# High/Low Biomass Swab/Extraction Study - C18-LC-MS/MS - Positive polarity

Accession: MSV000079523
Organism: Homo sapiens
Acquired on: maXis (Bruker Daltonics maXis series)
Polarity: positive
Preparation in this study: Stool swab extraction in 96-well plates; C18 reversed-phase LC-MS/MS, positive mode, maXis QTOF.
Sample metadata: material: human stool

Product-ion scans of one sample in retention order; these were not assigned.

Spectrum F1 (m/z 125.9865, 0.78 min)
#mass,RelativeIntensity
79.018,1744
84.942,1510
84.960,10000
96.968,1744
96.997,1477
97.029,1644
99.049,2214
99.082,1510
102.970,2852
111.995,1744
114.012,1846

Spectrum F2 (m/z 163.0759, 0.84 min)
#mass,RelativeIntensity
80.949,1284
84.962,1671
85.065,2150
96.998,1433
103.036,1582
105.034,5371
121.978,1940
123.082,1553
125.985,895
139.014,1313
139.037,1940
139.982,4568
140.983,358
141.037,2000
146.042,2239
146.193,687
147.072,1284
149.977,1671
152.019,1462
152.874,149
153.043,1731
160.018,2119
161.053,1045
163.073,10000

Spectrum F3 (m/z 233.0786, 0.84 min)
#mass,RelativeIntensity
101.063,2500
105.035,3853
125.044,4729
137.017,2568
145.092,3513
147.033,2162
155.072,2433
158.077,2297
160.992,4324
161.993,3784
163.073,3242
172.099,3918
175.061,3513
178.928,3513
183.063,2905
188.101,3176
188.865,2297
190.086,3311
192.986,3918
195.077,3582
198.014,3176
199.057,2703
204.078,4797
205.019,3040
206.031,2568
209.007,2095
209.059,2365
212.987,3311
214.056,4663
214.104,4258
215.008,2837
215.177,3582
218.074,2974
219.035,2905
229.076,2837
233.078,10000

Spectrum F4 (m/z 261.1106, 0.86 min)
#mass,RelativeIntensity
95.906,1377
98.976,2065
114.090,1541
116.046,1803
123.010,1147
133.068,1672
139.091,1509
144.917,918
148.988,1902
149.097,1869
161.094,1509
162.008,1541
167.037,1509
169.974,2524
177.010,1606
181.057,1049
188.071,1869
191.068,951
195.110,2131
196.922,1541
199.057,1476
203.032,1509
206.986,1672
209.151,1180
211.024,2131
215.055,1180
217.042,1935
220.057,951
221.047,1115
225.151,1279
228.078,1606
232.083,1869
242.074,1311
243.093,1410
245.772,1672
261.114,10000

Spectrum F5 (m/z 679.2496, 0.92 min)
#mass,RelativeIntensity
151.036,494
189.916,453
243.046,404
268.013,445
269.134,371
298.069,486
337.106,5708
337.932,371
338.109,2446
338.894,494
339.106,511
339.231,527
340.925,379
362.299,717
365.136,10000
365.180,502
366.141,3772
367.138,700
368.151,527
375.153,379
377.093,428
388.141,420
396.149,445
480.953,412
491.938,437
494.866,478
501.985,379
505.560,420
514.553,387
524.050,486
528.574,527
543.020,445
554.135,494
589.440,461
589.706,535
625.915,470

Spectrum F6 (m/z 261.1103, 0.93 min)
#mass,RelativeIntensity
113.058,2816
124.084,3630
137.026,2963
143.997,3926
145.108,4002
150.101,3703
158.017,2889
160.972,3481
162.008,10000
170.016,3557
178.030,4075
179.972,3112
183.074,3852
184.146,4075
187.031,3481
189.065,5184
197.009,5260
203.085,4520
206.006,3481
206.980,3334
209.148,3112
214.146,3039
215.055,2963
219.050,4593
220.925,2963
221.150,4965
228.994,3407
237.977,3557
239.043,4148
239.938,3926
240.095,3852
243.048,3185
247.083,4371
250.102,5855
253.110,3185
259.082,5334

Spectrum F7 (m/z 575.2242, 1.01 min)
#mass,RelativeIntensity
163.078,1481
179.000,2139
203.020,1974
228.048,1578
260.146,1415
261.111,3354
262.206,1316
267.284,1349
273.023,1578
304.929,1875
306.020,2500
307.075,1316
327.046,1349
333.093,1382
337.102,10000
338.119,3816
343.098,1547
355.070,2236
365.137,5298
366.136,3521
367.133,1776
396.039,1644
408.070,1842
414.145,1415
434.078,3191
445.113,1514
446.503,2172
448.833,1448
479.224,1481
481.987,1316
499.943,1677
520.388,1349
524.146,1481
539.191,1908
567.592,1481
573.014,1448

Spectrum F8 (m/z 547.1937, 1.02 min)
#mass,RelativeIntensity
195.096,1482
203.023,1815
203.057,1444
204.118,1482
204.963,1852
215.026,1777
229.043,2222
233.073,3481
244.039,2260
247.049,1666
258.961,2407
260.079,2037
268.133,1888
271.989,2111
286.035,1888
294.992,2407
301.049,1407
313.237,2260
324.015,1593
337.106,10000
338.106,3333
365.143,3740
373.100,2037
375.077,2037
384.075,1852
388.032,1482
391.034,3481
399.139,1593
441.308,1593
443.148,2482
486.086,1926
487.099,1777
499.147,1593
502.124,1815
513.159,1777
527.492,1555

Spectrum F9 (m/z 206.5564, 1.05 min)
#mass,RelativeIntensity
84.957,1325
105.033,7349
107.081,6263
115.999,8308
116.960,7588
125.984,4214
126.045,7588
131.056,10000
132.972,1204
137.026,6383
139.028,9034
140.889,5660
141.089,5180
145.929,4577
147.977,6863
159.023,6863
159.965,7708
160.008,6989
164.016,6263
164.972,6143
165.085,7349
165.126,5180
166.960,3974
171.069,9634
176.054,2047
179.004,9514
184.103,7349
187.055,6989
189.113,3251
194.031,5783
195.039,8068
196.000,2047
196.036,6863
197.014,8188
199.060,4697

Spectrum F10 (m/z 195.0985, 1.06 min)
#mass,RelativeIntensity
82.026,4507
82.044,1476
89.060,10000
93.037,5653
96.941,1147
102.031,4917
125.033,3114
133.085,8444
143.075,4017
143.123,820
148.972,4917
152.987,3524
153.046,2131
154.938,4590
155.077,2869
162.018,5408
163.978,2541
164.990,3114
170.974,5573
171.976,2295
176.979,1312
182.061,902
185.048,4507
186.048,3607

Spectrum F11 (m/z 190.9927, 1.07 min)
#mass,RelativeIntensity
84.958,1660
87.042,2469
105.975,2186
121.970,1781
121.986,2267
123.969,2307
125.990,4534
126.011,3157
127.990,2389
130.087,5708
130.962,1984
133.969,2267
139.989,2227
143.997,4534
146.042,2146
148.055,2186
149.966,2186
150.038,1943
150.972,2064
151.006,1620
151.053,2146
153.036,2267
162.011,3157
162.117,2712
163.020,1578
165.054,2064
166.979,1781
167.982,10000
168.072,2186
171.989,2024
173.081,2227
173.118,2671
174.115,2551
175.098,1660
178.067,2793
180.079,2551

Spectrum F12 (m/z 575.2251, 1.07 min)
#mass,RelativeIntensity
163.091,2201
213.045,1969
217.071,2240
231.108,2317
233.079,3049
234.077,2394
250.048,2278
261.114,2046
261.919,1776
262.116,2046
265.056,1930
265.137,1892
267.057,2394
282.088,2124
315.045,2046
330.120,2008
337.105,10000
337.198,1776
337.757,2162
338.102,3088
338.975,1699
341.149,1969
362.095,1969
364.054,2008
365.063,1776
365.136,9771
380.106,1853
405.696,2781
411.092,2433
416.073,2240
461.956,1853
470.141,2201
479.982,1699
496.074,2664
512.162,1815
542.252,2046

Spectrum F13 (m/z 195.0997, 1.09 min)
#mass,RelativeIntensity
84.962,5137
89.072,7156
90.024,5598
111.044,4313
116.964,6788
133.052,7246
136.076,825
137.026,3302
138.125,4221
144.958,4221
148.975,4955
151.038,3944
155.031,4313
163.035,4405
170.960,4128
172.965,6698
172.989,3486
176.939,4221
177.047,4863
179.109,4587
179.194,1284
182.096,7156
184.071,5687
189.004,5229
191.063,3578
193.047,4036
195.103,10000

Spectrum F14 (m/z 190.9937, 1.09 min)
#mass,RelativeIntensity
87.044,3442
98.956,1666
100.991,1449
121.972,2283
125.982,1920
126.011,1812
126.063,1522
126.950,2500
126.988,2644
127.996,1884
129.047,1666
130.089,1486
131.958,2283
133.027,1775
136.074,2102
136.973,1666
143.994,4021
145.142,1848
149.082,1703
149.948,1558
149.966,3586
151.949,1957
155.074,2137
157.086,2754
158.022,2463
158.040,2102
162.008,1558
163.065,1775
164.947,1666
166.983,2717
167.202,1703
167.977,10000
168.977,1992
172.955,1449
173.078,1884
189.141,2319

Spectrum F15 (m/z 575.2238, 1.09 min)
#mass,RelativeIntensity
105.035,1969
145.061,1693
163.070,1654
187.090,2284
195.049,2284
197.045,1812
219.029,1929
233.080,2205
243.108,2126
261.111,3503
262.113,1693
263.112,1693
267.018,1969
273.065,1693
306.083,2874
320.215,1614
323.085,2126
333.292,1654
336.961,1771
337.106,8267
338.112,2205
341.105,2284
345.023,2401
365.133,10000
366.133,2323
367.141,2717
373.012,2008
416.089,2205
423.122,2520
424.108,1929
436.074,2323
453.948,2126
529.050,2441
531.330,1771
549.665,2401
573.252,1693

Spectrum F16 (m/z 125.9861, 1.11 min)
#mass,RelativeIntensity
80.052,8021
81.010,7531
81.032,4938
83.049,6421
84.958,4938
85.066,7897
95.057,5555
97.062,10000
97.991,4690
99.086,5307
102.969,6048
104.031,4445
105.037,8021
107.909,1111
109.067,4690
115.031,2098

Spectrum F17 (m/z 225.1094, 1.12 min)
#mass,RelativeIntensity
97.967,4043
99.041,3191
101.025,5391
105.029,3333
113.965,4680
119.088,3689
125.062,3618
126.887,3120
129.090,3049
130.001,4326
130.083,2837
133.018,2908
135.115,2625
137.028,4255
143.956,2482
145.933,3120
147.011,2695
153.051,3333
154.061,3689
155.035,4114
156.036,4326
158.998,5107
161.998,2837
165.090,4326
167.040,2625
179.005,3474
180.023,3262
183.028,3333
183.928,3191
189.122,3333
191.002,2695
191.054,3120
203.000,3403
212.992,3191
214.044,5459
225.110,10000

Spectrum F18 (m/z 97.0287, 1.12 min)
#mass,RelativeIntensity
82.535,10000

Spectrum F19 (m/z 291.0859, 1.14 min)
#mass,RelativeIntensity
85.099,4741
100.991,6636
123.043,4827
123.080,4827
125.093,6035
139.039,10000
144.104,5259
157.082,7671
165.059,7329
166.062,4482
167.073,4482
171.119,4397
172.994,5000
182.034,5430
183.001,6377
185.000,4915
185.048,4482
186.113,4397
187.025,5605
197.028,4741
210.017,5518
212.082,5000
217.080,5430
221.035,5259
227.157,6636
228.856,4827
233.156,4915
237.073,5518
245.068,4656
250.989,4827
251.055,4482
260.011,5347
269.986,5000
272.976,4915
275.248,4656
291.082,8364

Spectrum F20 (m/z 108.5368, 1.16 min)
#mass,RelativeIntensity
86.012,6387
96.031,10000
98.013,8472
105.037,6807

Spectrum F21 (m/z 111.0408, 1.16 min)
#mass,RelativeIntensity
78.002,5815
87.005,3972
88.022,10000
97.029,8794
99.011,4043
102.035,2908
106.033,4397
111.044,3474

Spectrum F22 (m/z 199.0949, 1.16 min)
#mass,RelativeIntensity
91.053,6128
93.054,4839
95.049,4946
97.031,8174
99.043,5698
101.059,5161
105.033,5483
106.988,5161
116.005,6128
121.993,6558
123.046,6558
128.093,5054
131.058,7744
135.085,6128
140.050,9678
142.050,6235
145.065,6235
149.053,6772
155.040,5376
157.089,5913
157.994,5054
158.070,4624
159.970,7637
169.109,5269
175.066,6021
177.005,6235
177.977,5698
181.008,6987
181.080,5591
181.118,5376
184.127,6987
186.974,5483
187.042,5376
187.951,7529
197.081,7310
199.091,10000

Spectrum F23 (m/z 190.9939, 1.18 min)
#mass,RelativeIntensity
84.958,2142
87.046,2362
88.072,2087
99.955,3022
102.971,2142
105.033,2803
105.971,3406
108.942,3296
113.035,3516
115.076,2856
121.951,2197
121.971,2913
125.984,2087
126.953,2362
130.087,2856
136.949,2583
137.059,2142
139.998,2637
143.990,3076
145.001,3022
149.945,2693
149.965,2803
151.956,2637
162.110,769
165.136,2087
167.978,10000
168.967,2417
171.994,2747
172.979,2472
173.010,2913
178.062,2803
179.013,3076
183.034,3572
185.078,1703
189.045,1044

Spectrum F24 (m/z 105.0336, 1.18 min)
#mass,RelativeIntensity
79.016,3860
81.014,3987
84.960,4368
94.995,3228
102.031,2152
103.032,3545
105.032,10000

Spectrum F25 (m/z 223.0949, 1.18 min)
#mass,RelativeIntensity
112.997,2300
120.092,963
123.078,2512
135.115,2781
139.042,1979
143.039,3477
145.018,2942
159.101,2942
159.967,2192
163.035,2354
163.068,1711
170.039,2620
180.039,4224
187.150,2834
192.983,2354
199.043,1818
200.096,3850
203.939,2834
204.911,2139
212.079,3423
213.077,2727
214.076,3262
216.027,1123
218.087,1925
223.094,10000

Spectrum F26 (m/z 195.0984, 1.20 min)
#mass,RelativeIntensity
89.062,6188
105.031,5354
122.105,4760
128.023,6546
133.086,6188
136.072,10000
137.961,6546
139.044,7140
140.045,5712
149.094,5952
151.038,6188
151.093,6904
152.960,5594
154.950,6306
155.027,5476
158.010,6904
161.028,6306
166.062,7852
167.083,8332
171.049,3690
171.963,5476
172.046,7258
172.956,6188
177.055,4642
177.166,6664
177.929,5118
179.106,7498
186.080,4166
191.065,6664

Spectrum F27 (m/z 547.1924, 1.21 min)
#mass,RelativeIntensity
149.068,2214
179.002,1765
179.053,2076
192.997,1558
195.143,1799
206.091,2076
233.092,1799
233.102,2769
237.110,1626
261.116,1661
267.018,3044
268.720,1488
291.030,1765
305.071,1696
317.014,2111
337.106,10000
337.173,1833
338.109,3425
339.112,1903
349.086,2041
350.886,1522
351.211,1661
359.169,1558
365.138,1522
372.950,1661
381.080,2007
382.129,1661
386.072,1973
418.436,2422
422.080,1833
426.979,1558
479.233,2457
494.136,2388
526.980,2041
527.012,1765
530.175,1626

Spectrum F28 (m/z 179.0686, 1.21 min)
#mass,RelativeIntensity
97.987,4553
105.038,10000
111.964,2195
113.969,3821
114.967,3984
118.999,5771
127.056,4553
127.114,2927
129.033,5933
131.974,4146
136.048,1219
137.022,2847
138.064,4473
142.090,9756
143.110,5039
157.047,5527
158.035,5039
158.983,4714
160.063,5039
161.056,4146
162.064,2764
163.063,4958
163.108,3333
166.052,3496
167.040,4229
167.078,406
168.077,4797
169.032,4065
175.035,2683
179.071,5205

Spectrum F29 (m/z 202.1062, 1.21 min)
#mass,RelativeIntensity
83.085,4417
95.049,4417
95.086,3333
97.062,4333
105.033,5166
108.996,3416
121.096,4917
128.950,4834
131.972,3667
138.066,4167
138.976,4583
139.075,3333
143.992,4917
149.053,4583
155.032,4417
155.074,4583
155.109,7915
156.074,3750
157.091,3916
159.912,3750
163.075,10000
165.034,3416
165.087,3667
167.074,5752
171.067,4666
175.079,3250
177.982,4167
178.992,4084
179.034,5332
181.062,4167
183.105,7749
184.025,3750
185.024,3333
185.075,3250
191.060,4583
194.993,5083

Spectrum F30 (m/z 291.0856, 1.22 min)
#mass,RelativeIntensity
95.053,3032
99.120,4128
105.041,2969
123.042,3806
124.048,3291
132.006,3872
139.039,10000
143.118,4387
150.072,3420
157.046,3999
157.080,3354
157.106,3225
163.078,2969
165.054,4968
170.992,3096
171.033,3162
172.046,3677
199.062,3936
207.100,2969
213.024,7935
221.038,3225
227.064,2969
232.116,4065
234.156,4128
240.046,2969
243.949,3420
244.095,3613
258.142,3806
260.091,3484
262.099,3743
263.085,3484
267.988,3032
270.025,3291
271.071,2969
271.110,4387
291.083,7676

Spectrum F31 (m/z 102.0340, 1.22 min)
#mass,RelativeIntensity
79.017,10000
84.958,1815
88.022,6743
88.059,1222
90.892,370
91.030,2815
97.029,3074
100.017,1260

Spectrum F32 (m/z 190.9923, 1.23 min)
#mass,RelativeIntensity
80.944,2367
87.044,1908
97.987,1718
105.962,1908
107.959,2137
108.940,2175
111.042,1870
113.963,1680
121.971,1680
125.984,1603
128.852,2405
130.089,4275
139.986,3091
140.031,1641
140.988,1870
144.960,1794
145.015,1870
146.946,2290
148.975,1718
149.963,4504
151.055,2175
154.073,2749
154.968,2405
155.074,1680
159.058,2900
162.014,1755
166.986,1794
167.977,10000
168.977,6108
169.894,1718
173.046,1565
175.008,1718
175.100,1603
178.057,1947
181.070,3054
187.055,2520

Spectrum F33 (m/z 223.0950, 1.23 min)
#mass,RelativeIntensity
80.008,6528
97.968,4185
105.068,5205
123.084,3877
131.972,3367
141.054,6528
141.965,6123
152.955,2347
162.051,6528
173.036,6733
178.014,6226
179.074,4082
181.975,3264
182.907,1938
182.981,4592
183.074,6836
188.092,5000
191.057,5815
197.081,6733
198.051,3774
198.905,4185
199.051,3979
204.050,5103
205.083,4285
210.052,1122
213.059,4185
215.022,3062
223.091,10000

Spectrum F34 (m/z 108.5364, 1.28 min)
#mass,RelativeIntensity
97.029,7109
98.936,1777
105.033,1555
106.030,10000

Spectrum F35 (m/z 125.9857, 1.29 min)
#mass,RelativeIntensity
79.020,6621
80.989,3311
83.047,3447
84.960,10000
85.065,3447
96.023,345
99.078,3447
101.929,897
107.081,3586
115.005,2620
116.967,3723

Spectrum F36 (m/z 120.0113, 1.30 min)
#mass,RelativeIntensity
83.021,6665
84.958,5630
88.026,8276
97.993,6665
109.042,9312
118.053,7012
120.011,10000

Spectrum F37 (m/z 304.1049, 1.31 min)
#mass,RelativeIntensity
83.050,5000
95.092,3823
137.060,10000
140.992,4019
158.075,6470
172.057,5293
182.910,5195
183.098,5293
185.054,5293
186.993,3823
187.023,4119
188.027,4412
193.199,3921
198.084,5981
199.067,9609
200.974,3921
207.063,5391
208.062,4805
210.086,4314
217.072,8530
218.086,7256
226.082,5293
227.100,4509
228.063,4412
236.061,4119
240.998,4607
244.002,5000
245.028,4707
245.071,9019
249.181,4509
259.047,4314
263.078,4216
273.848,5688
273.983,4216
275.086,6860
283.071,6274

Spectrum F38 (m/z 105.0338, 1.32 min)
#mass,RelativeIntensity
90.520,4316
92.042,6631
92.185,3894
95.049,4736
105.032,10000

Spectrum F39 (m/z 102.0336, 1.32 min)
#mass,RelativeIntensity
79.019,10000
80.869,471
83.052,2549
83.101,1804
84.958,4392
88.023,8394
88.050,432
90.035,2783
93.115,432
97.028,4470
100.034,4548

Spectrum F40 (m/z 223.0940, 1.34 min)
#mass,RelativeIntensity
95.057,1608
95.088,2393
97.967,1786
99.110,822
108.843,928
121.107,1322
130.117,1393
134.872,3142
140.992,1608
148.978,1571
159.063,2179
163.126,1714
165.136,2537
167.078,1821
175.111,1428
177.089,1214
179.058,1357
182.989,2214
183.103,2822
183.122,2428
186.919,1143
188.090,2465
193.962,2072
194.996,1250
198.958,2893
200.025,1643
202.977,1393
204.925,1714
205.119,3464
207.022,1714
207.063,1821
207.094,1786
212.082,1465
213.091,2393
219.050,1214
223.093,10000
